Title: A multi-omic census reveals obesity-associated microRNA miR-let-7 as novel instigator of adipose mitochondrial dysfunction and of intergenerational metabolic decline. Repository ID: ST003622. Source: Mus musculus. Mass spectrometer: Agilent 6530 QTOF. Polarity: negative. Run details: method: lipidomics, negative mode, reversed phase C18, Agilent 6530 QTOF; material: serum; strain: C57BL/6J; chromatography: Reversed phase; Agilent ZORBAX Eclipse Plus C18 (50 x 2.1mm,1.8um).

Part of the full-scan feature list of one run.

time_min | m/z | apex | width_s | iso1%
5.76 | 1008.612 | 6.9e3 | 9 | 54
5.76 | 536.504 | 4.6e3 | 6 | 35
5.77 | 596.526 | 3.7e4 | 6 | 46
5.77 | 830.543 | 1.1e4 | 8 | 49
5.77 | 1002.597 | 3.5e3 | 9 | -
5.78 | 748.528 | 8.1e4 | 8 | 44
5.78 | 926.610 | 3.1e4 | 8 | 54
5.79 | 1630.197 | 4.9e3 | 5 | 98
5.79 | 898.584 | 4.7e3 | 6 | 60
5.80 | 844.608 | 4.0e5 | 7 | 51
5.80 | 724.525 | 1.5e4 | 9 | 43
5.80 | 770.570 | 6.7e3 | 7 | 48
5.80 | 639.567 | 5.4e3 | 7 | 47
5.80 | 874.616 | 3.5e3 | 6 | 60
5.82 | 928.618 | 5.7e3 | 13 | -
5.85 | 892.607 | 5.3e4 | 7 | 54
5.86 | 772.529 | 2.3e4 | 6 | 50
5.86 | 832.601 | 5.7e3 | 12 | 47
5.86 | 974.610 | 4.5e3 | 10 | 68
5.87 | 794.570 | 4.5e3 | 8 | 59
5.87 | 868.607 | 2.1e5 | 7 | 52
5.88 | 854.563 | 3.4e3 | 6 | 60
5.89 | 950.610 | 1.9e4 | 9 | 57
5.91 | 774.541 | 4.9e3 | 9 | 38
5.91 | 547.436 | 4.0e3 | 6 | 44
5.92 | 591.426 | 9.6e3 | 6 | 38
5.92 | 804.611 | 5.9e3 | 8 | 49
5.92 | 1032.613 | 4.7e3 | 10 | 65
5.93 | 872.618 | 3.6e3 | 7 | -
5.93 | 751.545 | 3.3e3 | 7 | -
5.95 | 489.394 | 4.3e3 | 6 | 35
5.99 | 742.539 | 4.4e4 | 6 | 46
5.99 | 824.542 | 8.8e3 | 6 | 53
6.00 | 894.620 | 1.2e4 | 8 | 59
6.01 | 820.604 | 1.1e4 | 7 | 50
6.01 | 598.541 | 5.5e3 | 7 | 44
6.02 | 367.358 | 2.3e4 | 11 | 27
6.02 | 843.659 | 7.9e3 | 16 | -
6.03 | 790.539 | 2.8e4 | 6 | 58
6.04 | 563.436 | 3.7e3 | 7 | 46
6.04 | 449.360 | 3.7e3 | 15 | 37
6.05 | 766.539 | 9.7e4 | 6 | 46
6.05 | 848.543 | 1.8e4 | 6 | 50
6.06 | 930.549 | 4.5e3 | 6 | 49
6.08 | 870.622 | 4.9e4 | 8 | 51
6.08 | 952.625 | 7.9e3 | 8 | 65
6.09 | 700.528 | 4.8e3 | 7 | 46
6.10 | 473.399 | 4.4e4 | 12 | 35
6.10 | 1034.626 | 3.7e3 | 7 | 62
6.11 | 561.451 | 4.7e3 | 6 | 47
6.14 | 565.447 | 3.5e3 | 5 | 35
6.15 | 858.622 | 1.5e4 | 7 | 60
6.18 | 849.625 | 3.5e3 | 12 | -
6.20 | 846.622 | 9.1e4 | 8 | 51
6.20 | 928.625 | 1.6e4 | 9 | 56
6.22 | 882.622 | 5.9e3 | 9 | 54
6.23 | 1010.627 | 5.5e3 | 9 | -
6.24 | 969.609 | 4.0e3 | 6 | 73
6.25 | 869.672 | 1.7e4 | 8 | -
6.25 | 870.659 | 1.2e4 | 6 | -
6.25 | 915.599 | 9.0e3 | 6 | 67
6.30 | 814.640 | 9.3e3 | 7 | 58
6.30 | 754.619 | 1.2e4 | 7 | 47
6.30 | 831.654 | 3.8e3 | 8 | -
6.31 | 487.379 | 1.1e4 | 8 | 38
6.31 | 854.626 | 4.6e3 | 8 | 61
6.33 | 381.373 | 7.4e3 | 18 | 30
6.35 | 561.451 | 6.3e3 | 6 | 37
6.37 | 726.544 | 1.0e4 | 6 | 47
6.37 | 857.670 | 6.9e3 | 9 | -
6.37 | 744.554 | 6.0e3 | 7 | 50
6.39 | 774.544 | 7.2e4 | 6 | 48
6.39 | 856.549 | 1.2e4 | 6 | 53
6.39 | 938.555 | 3.8e3 | 6 | 56
6.40 | 780.635 | 1.6e4 | 7 | 52
6.40 | 922.656 | 3.6e3 | 19 | 59
6.40 | 840.656 | 1.3e4 | 7 | 55
6.41 | 894.628 | 6.7e3 | 8 | -
6.42 | 750.544 | 4.9e4 | 6 | 47
6.42 | 832.548 | 9.0e3 | 6 | 51
6.43 | 728.558 | 1.2e4 | 7 | 45
6.45 | 816.650 | 1.3e4 | 7 | 52
6.45 | 940.576 | 3.3e3 | 5 | -
6.46 | 776.559 | 6.0e4 | 7 | 50
6.46 | 858.566 | 1.1e4 | 7 | 53
6.48 | 834.562 | 5.5e3 | 8 | 55
6.48 | 624.555 | 5.2e3 | 6 | 42
6.49 | 752.558 | 2.9e4 | 7 | 48
6.50 | 872.639 | 1.8e4 | 13 | 55
6.50 | 667.598 | 6.5e3 | 7 | 51
6.50 | 954.643 | 3.7e3 | 13 | 54
6.51 | 621.473 | 6.2e3 | 16 | 44
6.54 | 842.671 | 2.8e4 | 6 | 53
6.54 | 860.635 | 4.4e3 | 5 | 54
6.56 | 896.642 | 9.3e3 | 8 | 63
6.60 | 845.675 | 4.3e4 | 7 | 53
6.60 | 605.478 | 2.8e4 | 6 | 40
6.60 | 920.641 | 5.9e3 | 10 | 53
6.61 | 927.678 | 8.8e3 | 6 | 55
6.61 | 778.570 | 8.7e3 | 16 | 48
